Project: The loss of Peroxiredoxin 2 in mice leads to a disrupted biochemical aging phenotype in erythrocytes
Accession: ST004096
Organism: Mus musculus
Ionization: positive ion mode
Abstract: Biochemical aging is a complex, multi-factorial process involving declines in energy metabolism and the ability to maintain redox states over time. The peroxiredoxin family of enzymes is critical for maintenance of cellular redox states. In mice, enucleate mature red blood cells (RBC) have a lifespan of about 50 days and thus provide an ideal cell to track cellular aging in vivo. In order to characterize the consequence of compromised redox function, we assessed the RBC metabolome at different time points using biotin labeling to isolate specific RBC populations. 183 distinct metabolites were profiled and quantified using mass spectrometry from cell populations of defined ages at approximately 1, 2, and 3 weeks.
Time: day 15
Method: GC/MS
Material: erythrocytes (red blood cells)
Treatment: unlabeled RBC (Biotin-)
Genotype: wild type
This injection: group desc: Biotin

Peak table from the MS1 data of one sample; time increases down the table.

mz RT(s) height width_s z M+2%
119.6 201 9.4e4 1 - -
104.0 201 9.2e4 1 - -
265.1 201 9.2e4 2 - -
187.1 202 1.6e5 2 - -
133.0 202 2.0e5 1 1 22
66.9 202 1.8e5 3 - -
190.1 202 1.5e5 1 - -
283.1 202 7.9e4 2 - -
86.8 202 1.8e5 2 - -
113.3 202 1.5e5 1 - -
52.8 202 6.0e4 1 - -
131.7 202 7.7e4 1 - -
62.9 202 7.0e4 5 - -
51.1 203 7.3e4 5 - -
206.3 203 1.4e5 3 - -
249.1 203 5.9e4 1 - -
114.8 204 2.3e5 2 - -
237.2 204 1.1e5 1 - -
104.1 204 2.4e5 1 - -
99.2 204 2.1e5 2 - -
67.1 204 1.6e5 1 - -
155.7 204 1.4e5 1 - -
98.3 204 1.2e5 1 - -
129.3 204 1.2e5 1 - -
83.2 204 6.9e4 2 - -
127.7 204 6.2e4 1 - -
156.5 204 2.3e5 1 - -
53.1 204 1.9e5 1 - -
114.1 204 1.3e5 2 - -
128.2 204 1.2e5 2 - -
65.1 204 1.1e5 1 - -
88.1 204 8.3e4 2 - -
126.1 204 5.8e4 1 - -
141.3 205 1.9e5 2 - -
209.1 205 1.1e5 4 - -
242.3 205 7.7e4 1 - -
241.3 205 1.2e5 1 - -
78.0 205 1.1e5 2 - -
267.2 205 1.2e5 1 1 -
119.3 205 7.3e4 3 - -
265.1 206 7.4e4 1 - -
148.2 206 1.6e5 2 - -
145.4 206 7.4e4 1 - -
60.1 206 6.1e4 2 - -
206.7 206 2.2e5 3 - -
128.0 206 1.7e5 2 - -
173.1 206 1.2e5 1 - -
157.1 206 9.0e4 1 - -
98.1 206 8.4e4 1 - -
128.5 206 7.4e4 2 - -
156.3 206 7.3e4 1 - -
205.5 206 6.7e4 3 - -
172.2 207 7.9e4 1 - -
221.2 208 1.0e5 1 - -
187.5 208 1.0e5 2 - -
66.5 209 6.1e4 2 - -
171.6 209 2.0e5 2 - -
158.4 209 8.2e4 2 - -
96.9 209 7.3e4 2 - -
129.0 209 2.3e5 2 - -
88.1 209 2.2e5 2 - -
103.1 209 2.1e5 1 - -
170.1 209 1.9e5 2 - -
146.2 209 1.6e5 2 - -
97.2 209 1.4e5 2 - -
144.3 209 1.0e5 2 - -
96.0 209 9.9e4 3 - -
157.7 209 9.4e4 2 - -
80.4 209 6.4e4 2 - -
79.1 210 2.3e5 1 - -
118.1 210 1.6e5 1 - -
119.0 210 1.4e5 2 - -
127.9 210 7.4e4 2 - -
194.0 210 7.3e4 2 - -
97.9 210 1.2e5 3 - -
237.0 210 7.4e4 1 - -
110.9 210 8.7e4 2 - -
53.1 211 1.2e5 1 - -
52.0 211 1.1e5 2 - -
130.4 211 6.7e4 2 - -
119.6 211 9.7e4 2 - -
83.5 211 9.0e4 2 - -
242.1 211 7.5e4 2 - -
178.2 212 1.8e5 1 - -
151.1 212 1.7e5 1 - -
150.2 212 8.1e4 2 - -
177.1 212 7.5e4 2 - -
186.2 212 1.2e5 2 - -
155.0 212 1.4e5 3 - -
185.9 212 1.1e5 1 - -
62.9 212 7.7e4 2 - -
169.2 213 1.2e5 2 - -
50.4 213 1.1e5 2 - -
95.1 213 6.5e4 2 - -
138.1 213 6.3e4 2 - -
82.1 213 1.5e5 1 - -
154.3 213 1.2e5 2 - -
96.1 213 1.2e5 3 - -
65.5 213 1.2e5 2 - -
67.0 213 8.1e4 5 - -
125.4 213 6.9e4 2 - -
91.0 213 6.6e4 1 - -
153.3 213 6.6e4 2 - -
131.1 213 1.7e5 3 - -
88.0 213 1.3e5 1 - -
81.1 213 1.3e5 1 - -
79.0 213 1.1e5 2 - -
126.0 213 1.0e5 2 - -
139.3 213 8.1e4 1 - -
53.1 213 2.5e5 1 - -
83.1 213 2.2e5 1 - -
174.2 213 1.9e5 2 - -
97.3 213 1.8e5 2 - -
96.9 213 1.5e5 2 - -
126.3 213 1.4e5 2 - -
67.4 213 6.7e4 3 - -
118.9 213 5.8e4 4 - -
280.8 214 1.7e5 2 - -
93.1 214 8.3e4 1 - -
66.7 215 6.2e4 2 - -
133.2 215 8.1e4 4 - -
88.2 215 7.2e4 1 - -
206.1 215 1.2e5 2 - -
148.1 216 1.9e5 2 - -
149.1 216 1.1e5 2 - -
145.9 216 7.8e4 3 - -
249.1 216 6.2e4 1 - -
170.3 216 6.5e4 2 - -
96.1 217 9.1e4 2 - -
193.4 217 6.6e4 2 - -
206.6 217 2.4e5 1 - -
120.1 217 2.7e5 2 1 12
53.0 217 6.3e4 2 - -
119.6 218 1.2e5 2 - -
187.1 218 7.8e4 3 - -
265.1 218 5.9e4 2 - -
86.0 219 2.0e5 2 - -
145.1 219 1.4e5 2 - -
104.1 219 6.4e4 4 - -
84.8 219 1.0e5 2 - -
54.1 219 7.0e4 2 - -
85.5 219 1.7e5 2 - -
100.1 220 1.9e5 2 - -
79.2 220 7.1e4 2 - -
51.1 220 6.3e4 2 - -
128.7 220 2.8e5 1 - -
173.3 220 2.0e5 1 1 -
102.1 220 1.5e5 2 - -
156.6 220 1.2e5 1 - -
60.2 220 1.1e5 1 - -
101.1 220 1.0e5 1 - -
117.1 220 7.5e4 2 - -
70.0 220 2.8e5 2 - -
57.1 220 2.3e5 2 - -
115.5 220 1.5e5 1 - -
127.7 220 1.2e5 1 - -
114.2 220 1.0e5 1 - -
172.3 220 7.8e4 2 - -
126.9 220 6.4e4 2 - -
143.2 220 6.1e4 2 - -
280.2 221 1.3e5 2 - -
278.3 221 6.9e4 2 - -
265.1 221 2.8e5 1 - -
249.1 221 1.9e5 1 - -
119.6 221 1.1e5 4 - -
266.0 221 9.9e4 2 - -
250.0 221 9.7e4 1 - -
253.1 221 6.8e4 1 - -
251.1 221 5.9e4 1 - -
193.1 222 2.4e5 1 - -
194.0 222 9.4e4 2 - -
149.1 222 9.4e4 11 - -
119.1 222 9.2e4 4 - -
205.6 222 7.4e4 3 - -
118.0 222 5.9e4 2 - -
105.2 222 8.7e4 2 - -
267.2 222 5.8e4 2 - -
118.7 222 6.6e4 2 - -
146.2 222 1.8e5 3 - -
103.0 222 1.6e5 2 - -
218.1 222 1.2e5 2 - -
218.9 223 2.4e5 2 - -
208.1 223 2.4e5 3 - -
174.1 223 1.9e5 1 - -
117.1 223 1.8e5 1 - -
190.1 223 1.7e5 1 - -
176.1 223 1.5e5 1 - -
177.1 223 1.1e5 1 - -
96.0 223 1.1e5 3 - -
187.1 223 8.9e4 2 - -
217.2 223 7.0e4 1 - -
94.8 223 6.5e4 2 - -
101.1 223 6.4e4 2 - -
161.1 223 6.1e4 1 - -
83.2 223 6.0e4 2 - -
115.0 223 1.7e5 1 - -
209.2 223 1.5e5 3 - -
95.2 223 1.0e5 2 - -
144.2 223 8.3e4 1 - -
159.2 223 6.5e4 1 - -
